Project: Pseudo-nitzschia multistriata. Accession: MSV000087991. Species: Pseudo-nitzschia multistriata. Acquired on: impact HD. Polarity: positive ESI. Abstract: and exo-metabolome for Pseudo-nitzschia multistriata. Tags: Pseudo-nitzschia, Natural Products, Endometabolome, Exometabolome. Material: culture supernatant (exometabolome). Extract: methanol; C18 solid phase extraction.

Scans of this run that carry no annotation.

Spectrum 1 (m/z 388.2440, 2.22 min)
89.015:100 133.050:82 177.083:32 134.054:16 371.219:11 86.051:8 261.104:8 201.097:8 386.214:6 386.147:6 120.042:6 148.993:6 221.114:6 147.049:5 229.096:5 95.044:5 151.042:5 386.190:5 178.090:5 70.016:5 239.132:5 171.046:5

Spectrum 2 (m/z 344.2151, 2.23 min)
89.016:100 133.050:76 177.084:16 87.001:7 327.186:7 134.053:7 86.052:5 242.156:5 239.128:4 141.021:4 136.040:3 107.030:3 122.031:3 283.157:3 90.019:3 221.119:3 121.028:3 199.071:3 110.032:3 96.039:3 120.044:2 173.049:2

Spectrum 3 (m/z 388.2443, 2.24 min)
133.050:100 89.016:90 177.083:35 371.215:15 134.055:12 228.082:9 86.052:8 386.220:8 178.088:8 201.100:7 205.062:7 386.177:7 107.031:6 131.034:6 120.044:6 195.095:6 117.049:6 193.075:6 185.134:6 155.053:5 327.183:5 372.169:5

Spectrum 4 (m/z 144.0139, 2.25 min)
112.990:100 111.982:41 144.014:28 126.001:22 113.994:7 98.984:5 114.987:5 127.004:3 80.004:2

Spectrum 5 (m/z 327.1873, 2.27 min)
89.016:100 133.050:57 177.084:11 228.136:6 99.002:6 87.001:5 327.184:5 117.018:5 136.039:5 120.042:5 183.120:5 98.942:4 86.052:4 147.082:4 150.057:4 123.043:3 159.083:3 191.049:3 141.021:3 325.143:3 107.031:3 174.065:3

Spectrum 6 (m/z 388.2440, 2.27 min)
89.016:100 133.051:99 177.083:34 371.214:10 134.055:10 87.001:9 386.199:9 283.157:5 90.019:5 115.018:5 221.115:5 86.051:5 239.131:5 386.148:4 70.017:4 178.086:4 127.051:4 187.084:4 195.092:4 255.126:4 107.033:4 159.049:4

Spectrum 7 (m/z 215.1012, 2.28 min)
185.043:100 215.100:36 167.032:30 140.015:29 110.057:25 123.043:18 186.047:17 107.044:15 150.933:12 132.923:11 128.070:11 139.040:10 179.078:10 169.001:10 139.002:9 150.987:9 198.066:9 126.001:8 111.041:8 93.026:8 172.080:7 143.041:7

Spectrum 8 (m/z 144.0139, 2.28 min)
112.990:100 126.001:30 111.982:28 144.014:27 113.993:7 98.984:3 128.010:3 80.004:3

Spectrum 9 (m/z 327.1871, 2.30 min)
89.016:100 133.050:40 228.137:34 117.017:21 325.117:18 136.041:18 327.188:17 122.033:17 147.046:16 106.026:16 98.943:16 70.016:13 157.071:13 109.024:13 105.030:12 145.066:12 194.068:12 226.157:12 210.127:11 167.044:11 178.094:11 221.118:11

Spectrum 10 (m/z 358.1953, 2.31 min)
102.998:100 147.060:43 89.016:30 133.051:27 86.999:24 358.190:22 226.157:20 86.051:14 201.098:14 103.035:13 120.042:11 356.174:10 177.082:10 356.216:10 70.017:9 148.058:7 322.231:7 231.109:7 122.032:7 148.041:7 190.068:7 175.067:6

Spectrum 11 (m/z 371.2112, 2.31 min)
89.016:100 133.051:64 117.016:38 135.045:22 86.051:13 177.086:11 313.145:11 86.999:10 120.043:9 354.169:8 195.090:8 193.083:7 107.011:6 122.034:6 149.036:6 99.002:6 191.080:6 270.151:6 106.024:6 161.051:5 183.086:5 131.047:5

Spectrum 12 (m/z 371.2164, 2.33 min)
89.016:100 133.050:58 117.016:18 177.083:13 90.020:4 134.054:4 135.046:3 99.002:3 86.052:3 120.044:3 107.030:2 110.029:2 327.189:2 87.000:2 121.027:2 136.042:2

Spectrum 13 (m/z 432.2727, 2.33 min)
133.050:100 89.016:72 177.084:34 134.055:7 415.245:7 90.019:6 155.039:6 87.000:5 371.215:4 221.115:4 430.219:4 132.011:4 201.097:3 123.040:3 131.035:3 86.052:3 173.062:3 117.017:2 129.066:2 178.089:2 149.062:2 127.041:2

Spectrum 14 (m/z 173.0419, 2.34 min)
155.028:100 128.013:40 104.009:39 173.042:21 156.031:14 145.043:8 105.007:5 129.016:3 95.007:3 76.992:2

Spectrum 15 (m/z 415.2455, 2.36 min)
89.016:100 133.051:84 102.998:21 117.017:19 177.083:18 87.000:10 131.033:4 134.055:4 86.052:4 122.034:4 90.019:3 118.020:3 413.207:3 155.039:3 99.001:3 107.030:3 139.041:3 161.050:3 195.098:3 178.088:3 123.043:3 97.022:2

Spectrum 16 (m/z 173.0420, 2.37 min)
155.029:100 104.009:43 128.013:32 173.042:22 156.032:12 145.043:8 105.008:7 129.015:5 95.006:2 146.027:2

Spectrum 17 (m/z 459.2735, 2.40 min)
89.016:100 133.050:88 102.998:64 117.016:21 177.083:19 86.999:11 147.032:10 134.056:6 131.035:6 139.041:5 107.030:5 157.055:5 221.115:5 201.095:5 163.066:4 175.067:4 99.002:4 178.088:4 90.019:3 120.041:3 191.064:3 457.226:3

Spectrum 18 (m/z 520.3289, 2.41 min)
133.050:100 89.016:57 177.084:43 503.303:14 221.114:9 134.054:7 87.000:6 178.087:5 131.034:5 117.016:5 175.068:4 90.019:4 157.054:4 504.308:3 327.191:2 371.215:2 239.125:2 265.145:2 459.273:2

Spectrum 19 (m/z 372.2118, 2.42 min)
117.016:100 89.016:16 133.050:15 118.020:6 161.051:6 372.209:4 177.083:3 102.998:3 131.035:2

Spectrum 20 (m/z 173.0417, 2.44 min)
155.029:100 104.009:38 128.013:34 173.042:20 156.032:11 145.043:8 105.009:5 95.007:4 129.017:4

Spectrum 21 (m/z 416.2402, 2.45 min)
117.016:100 89.016:20 133.050:16 161.050:7 118.020:6 177.083:5 87.000:3 102.998:2

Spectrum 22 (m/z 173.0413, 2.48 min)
155.028:100 104.009:34 128.013:31 173.042:21 156.032:13 145.042:8 105.008:4 95.007:3 129.016:3

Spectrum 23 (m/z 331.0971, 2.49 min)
331.097:100 316.073:32 244.045:20 211.062:9 317.075:6 243.037:5 285.090:4 315.065:3 245.048:3 272.080:2 229.021:2 287.103:2 271.071:2 318.073:2 270.063:2 313.085:1 226.158:1 212.065:1 210.054:1 303.101:1 246.043:1 298.063:1

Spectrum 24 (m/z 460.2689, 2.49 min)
117.016:100 89.016:24 133.051:24 161.050:9 118.019:7 102.998:6 86.999:5 177.084:4 173.043:4 120.043:3 132.010:3 187.118:3 458.226:2 103.036:2

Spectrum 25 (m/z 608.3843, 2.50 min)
117.016:100 133.051:93 102.998:61 89.016:58 173.042:42 177.083:39 136.040:35 243.065:26 155.039:17 161.049:16 174.043:16 334.162:15 99.002:15 187.118:14 606.323:14 300.174:14 171.081:14 249.139:12 87.000:11 143.084:11 183.121:10 201.097:10

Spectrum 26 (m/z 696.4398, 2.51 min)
133.050:100 89.016:58 177.083:41 117.016:17 679.415:16 102.998:12 87.000:10 155.039:9 221.114:9 696.441:8 134.055:7 131.034:7 175.067:5 178.087:5 141.021:5 265.144:4 161.049:4 694.387:4 147.032:4 680.416:4 173.053:3 125.022:3

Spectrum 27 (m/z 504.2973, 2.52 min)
117.016:100 133.050:31 89.016:22 102.998:18 155.038:12 161.050:10 177.083:9 141.019:9 118.020:6 173.051:5 87.000:5 113.021:4 127.037:4 213.087:4 501.211:4 111.004:4 187.118:4 95.007:3 134.054:3 502.289:3 501.301:3 501.261:3

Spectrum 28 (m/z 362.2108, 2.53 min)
362.215:100 226.158:95 360.204:56 133.051:42 89.016:34 360.240:33 187.119:24 243.085:23 135.045:22 157.069:19 72.981:18 285.134:18 239.085:17 229.108:17 86.052:17 345.161:16 145.067:16 163.081:15 317.162:15 301.132:14 171.086:14 177.086:14

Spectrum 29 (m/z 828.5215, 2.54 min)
133.050:100 89.016:51 177.083:49 828.523:18 811.494:15 221.115:10 131.035:8 175.067:8 155.038:8 87.000:7 812.498:7 134.054:6 265.145:4 178.087:4 309.176:4 117.017:3 397.234:2 219.100:2 353.205:2 90.019:2 283.156:2 441.265:2

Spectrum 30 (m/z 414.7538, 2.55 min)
133.050:100 89.016:84 177.083:42 102.998:35 87.000:16 117.017:15 102.027:13 413.201:13 72.980:12 135.045:10 80.010:9 412.235:8 124.044:8 312.237:8 131.035:8 221.114:7 111.038:7 413.242:7 265.141:7 134.055:7 139.042:6 165.062:6

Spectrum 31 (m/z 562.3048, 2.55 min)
117.016:100 102.998:46 161.049:14 133.050:14 147.031:11 89.016:8 177.084:6 562.304:6 118.020:5 87.000:5 131.034:5 163.066:3 191.064:3 560.299:3 243.067:3 147.071:3 279.127:2 173.053:2 201.098:2 235.097:2 127.039:2 103.034:2

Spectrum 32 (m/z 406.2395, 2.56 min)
133.052:100 89.016:95 404.230:76 406.233:76 102.998:64 177.083:32 87.000:27 117.017:27 155.038:24 121.028:20 124.042:20 151.044:19 241.101:19 135.046:18 229.099:18 161.068:18 201.106:18 163.044:17 257.134:17 347.196:16 123.044:16 257.096:16

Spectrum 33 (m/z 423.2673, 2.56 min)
133.051:100 89.015:77 117.017:39 102.999:34 177.086:23 421.244:22 215.115:22 421.199:21 86.998:21 120.041:20 221.113:19 155.037:18 385.167:17 102.026:16 241.100:15 249.101:14 406.185:14 333.151:13 343.144:13 125.024:13 111.036:13 239.125:13

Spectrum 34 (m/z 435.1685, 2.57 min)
132.008:100 150.023:16 93.012:12 325.105:9 133.012:9 225.080:7 106.025:7 269.074:7 89.015:7 133.050:7 102.997:6 343.118:5 74.997:5 417.158:5 206.055:4 433.281:3 433.229:3 87.000:2 137.025:2 177.083:2

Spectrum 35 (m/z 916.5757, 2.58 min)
133.050:100 177.083:52 89.016:51 916.576:22 899.547:14 175.067:12 221.114:12 155.039:11 87.000:8 131.034:8 134.054:7 117.016:7 178.087:6 900.547:5 117.053:5 102.998:4 309.177:4 353.203:4 265.142:3 213.089:3 113.021:3 283.157:2

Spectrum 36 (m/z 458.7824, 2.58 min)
133.051:100 89.016:64 102.998:43 457.152:41 177.083:32 117.015:16 86.999:14 456.230:14 457.210:12 72.980:11 80.009:10 131.037:9 457.268:8 123.041:8 221.115:8 124.044:7 102.027:7 235.095:6 120.042:6 134.053:6 283.155:5 225.084:5

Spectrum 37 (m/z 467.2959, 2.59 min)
133.051:100 89.016:88 177.084:43 102.998:34 465.210:33 117.016:29 465.253:22 429.203:17 221.116:15 124.043:15 87.001:13 283.158:11 464.292:11 464.256:11 199.068:10 430.203:9 109.025:9 102.026:9 387.178:9 210.125:8 179.082:8 249.087:8

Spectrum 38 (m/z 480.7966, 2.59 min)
133.050:100 89.015:63 102.998:53 479.240:40 177.083:38 117.016:27 137.025:20 124.046:18 181.058:18 478.235:16 175.069:11 146.062:10 161.048:9 80.010:9 136.041:9 123.043:9 205.098:9 178.085:8 72.981:8 155.067:8 147.032:7 239.122:7

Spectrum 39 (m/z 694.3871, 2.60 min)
117.016:100 102.998:50 155.038:23 133.050:22 161.050:19 694.387:14 213.088:11 141.020:9 89.016:9 173.052:8 147.032:8 177.083:7 131.036:6 118.019:5 87.000:5 235.096:5 191.064:5 103.035:4 99.002:4 249.113:4 163.066:4 113.021:4

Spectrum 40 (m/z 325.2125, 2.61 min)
91.011:100 233.143:92 86.052:42 84.036:19 234.147:12 325.213:11 92.015:7 157.071:7 148.079:6 147.046:6 133.067:5 112.036:5 119.048:5 171.085:5 145.067:4 205.099:4 147.084:4 161.064:4 135.045:4 121.027:4 151.044:4 123.043:4

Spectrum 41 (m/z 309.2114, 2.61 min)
265.161:100 122.023:77 150.023:37 138.058:27 135.045:24 107.046:23 291.191:22 230.096:22 159.084:21 145.068:21 108.004:21 202.100:21 157.069:20 244.110:19 136.041:19 307.138:19 266.162:19 149.063:19 119.048:18 187.081:18 216.077:17 161.065:17

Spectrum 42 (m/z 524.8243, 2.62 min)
133.050:100 102.998:61 89.016:53 523.265:49 117.016:37 177.083:36 87.000:27 522.256:27 137.025:21 120.042:19 219.122:15 181.058:15 131.033:14 523.218:13 235.091:10 135.046:10 163.047:9 221.110:9 155.038:9 283.149:9 247.124:9 175.069:9

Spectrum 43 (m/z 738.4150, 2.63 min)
117.017:100 102.998:49 133.050:26 161.050:24 738.414:14 155.040:13 177.084:11 147.032:10 89.016:10 235.094:8 131.034:7 249.113:6 173.052:5 199.068:5 175.069:5 118.021:5 191.066:4 103.035:4 141.020:4 221.115:4 104.002:4 721.391:4

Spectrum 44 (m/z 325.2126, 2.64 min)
91.011:100 233.142:83 86.052:43 84.036:20 234.147:13 325.215:9 92.014:7 133.065:7 144.014:6 147.047:6 145.067:6 193.073:5 128.016:5 173.103:5 175.082:5 135.047:4 112.037:4 119.047:4 123.042:4 148.079:4 117.017:4 131.049:4

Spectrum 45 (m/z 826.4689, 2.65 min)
117.016:100 102.998:54 133.050:40 155.039:31 161.049:19 89.017:17 826.472:15 177.084:13 205.080:12 131.035:11 147.032:11 249.115:10 87.001:10 141.020:10 191.067:9 103.035:8 213.090:7 207.102:7 173.052:6 118.022:6 163.067:6 824.429:6

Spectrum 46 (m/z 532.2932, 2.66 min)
117.016:100 133.051:13 161.051:13 216.056:12 89.015:12 177.084:5 175.083:5 163.045:5 133.031:5 118.020:5 141.014:5 219.113:4 86.999:4 128.004:4 530.287:4 210.123:4 185.011:3 102.998:3 135.048:3 159.050:3 529.237:3 129.014:3

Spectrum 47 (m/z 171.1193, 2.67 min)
71.996:100 83.041:26 89.027:23 171.121:22 155.029:8 111.004:7 95.044:6 128.014:4 73.000:4 104.008:3 84.042:3 125.056:3 81.024:2 129.019:2 107.048:2 147.061:2 105.029:2

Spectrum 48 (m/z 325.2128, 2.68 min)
91.011:100 233.143:90 86.052:47 84.035:19 234.146:13 325.212:12 92.015:7 148.078:5 107.045:4 159.084:4 133.030:4 105.029:4 147.046:4 119.047:4 149.064:3 175.082:3 145.067:3 134.061:3 187.084:3 171.090:3 112.035:3 133.065:3

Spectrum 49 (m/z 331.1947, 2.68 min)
331.195:100 329.180:17 149.062:9 107.046:9 314.256:8 121.064:7 159.087:7 177.063:7 173.068:6 111.041:6 139.041:6 145.067:6 211.084:6 95.042:6 269.135:6 105.029:6 97.023:6 143.050:6 109.025:6 133.065:6 201.064:6 215.116:6

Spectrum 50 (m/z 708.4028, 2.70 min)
117.016:100 161.049:17 708.404:9 133.050:9 155.040:8 118.021:4 325.212:4 205.081:3 249.112:3 89.016:3 177.083:2

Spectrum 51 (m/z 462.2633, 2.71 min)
117.016:100 163.045:87 135.047:80 161.064:69 89.016:67 133.054:62 460.260:62 145.067:62 175.082:62 381.160:59 139.041:57 187.085:56 151.042:51 399.226:51 105.029:50 211.121:49 109.026:49 305.136:46 121.029:43 185.068:42 189.064:42 279.119:42

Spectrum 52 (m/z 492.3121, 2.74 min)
175.083:100 219.115:49 133.030:49 133.051:45 278.172:40 89.016:20 147.048:16 176.085:15 252.859:14 117.016:14 201.101:13 159.049:13 233.111:12 220.118:12 147.083:12 457.273:12 173.065:11 149.062:10 279.175:10 177.086:10 121.028:9 145.068:9

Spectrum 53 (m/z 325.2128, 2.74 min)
233.139:100 91.011:61 279.178:49 133.066:34 86.052:31 131.050:22 147.048:22 149.065:21 159.049:21 185.067:20 157.069:19 173.104:19 173.067:19 199.087:19 189.102:18 119.048:18 135.046:18 235.036:18 171.084:17 147.083:17 123.043:17 159.085:17

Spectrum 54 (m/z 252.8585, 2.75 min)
252.859:100 171.934:77 173.932:74 250.861:37 146.917:16 144.919:13 225.845:11 93.001:5 227.844:5 223.847:4 172.936:3 174.936:3 94.889:2 135.046:2 170.926:2 95.043:2 119.048:2

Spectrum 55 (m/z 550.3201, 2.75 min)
278.173:100 89.016:22 279.176:21 161.065:20 117.016:19 233.111:18 133.052:17 155.039:14 177.081:12 205.098:11 175.081:10 251.110:10 187.085:9 135.047:9 547.279:9 163.047:9 121.027:8 165.060:8 147.048:8 173.067:8 548.235:8 102.998:8

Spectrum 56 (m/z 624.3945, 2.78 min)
622.029:100 540.003:13 278.172:7 477.985:5 558.016:5 393.961:3 475.989:3 455.981:3 133.051:2 413.969:2

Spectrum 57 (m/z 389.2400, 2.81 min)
389.241:100 387.228:36 132.010:18 147.048:13 361.186:12 119.047:11 135.045:11 161.064:9 284.242:9 159.086:8 149.063:8 133.066:8 197.105:8 173.066:7 266.230:7 121.065:7 171.090:6 213.100:6 387.177:6 157.071:6 185.070:6 137.062:6

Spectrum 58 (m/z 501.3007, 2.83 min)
161.065:100 245.132:70 89.016:40 133.050:39 483.291:38 289.162:34 133.029:28 187.084:26 227.121:18 201.102:17 185.068:16 219.114:16 484.293:15 159.049:14 177.083:13 205.096:13 162.068:12 173.068:12 147.046:11 246.136:11 212.094:9 290.165:9

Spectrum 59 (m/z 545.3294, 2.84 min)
161.065:100 245.133:75 133.051:74 89.016:51 289.163:47 527.319:37 187.084:30 177.084:23 133.030:21 528.321:15 109.061:14 246.135:14 227.121:14 205.097:13 195.097:13 159.049:12 239.128:11 201.101:10 271.152:10 162.067:10 95.043:9 165.134:9

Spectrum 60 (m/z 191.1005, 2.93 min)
119.012:100 91.011:47 109.025:16 120.015:7 118.028:4 92.014:2

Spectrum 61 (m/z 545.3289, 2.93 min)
245.133:100 161.065:94 289.163:83 227.121:65 133.050:43 527.318:29 89.016:28 143.072:28 187.084:26 121.027:24 189.064:23 333.194:23 290.167:21 246.136:19 177.082:19 165.061:18 212.097:17 129.054:15 231.115:13 271.150:12 307.175:12 228.123:11

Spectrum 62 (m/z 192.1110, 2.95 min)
119.012:100 91.011:49 109.025:18 192.111:8 120.016:8 92.014:4 118.027:2

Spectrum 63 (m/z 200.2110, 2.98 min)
200.211:100 198.161:43 105.029:10 154.040:9 173.063:8 109.058:8 136.038:8 185.059:8 141.033:7 69.021:6 132.924:6 143.036:6 81.025:6 111.040:5 91.010:5 115.022:5 97.022:5 106.024:5 155.028:5 142.050:4
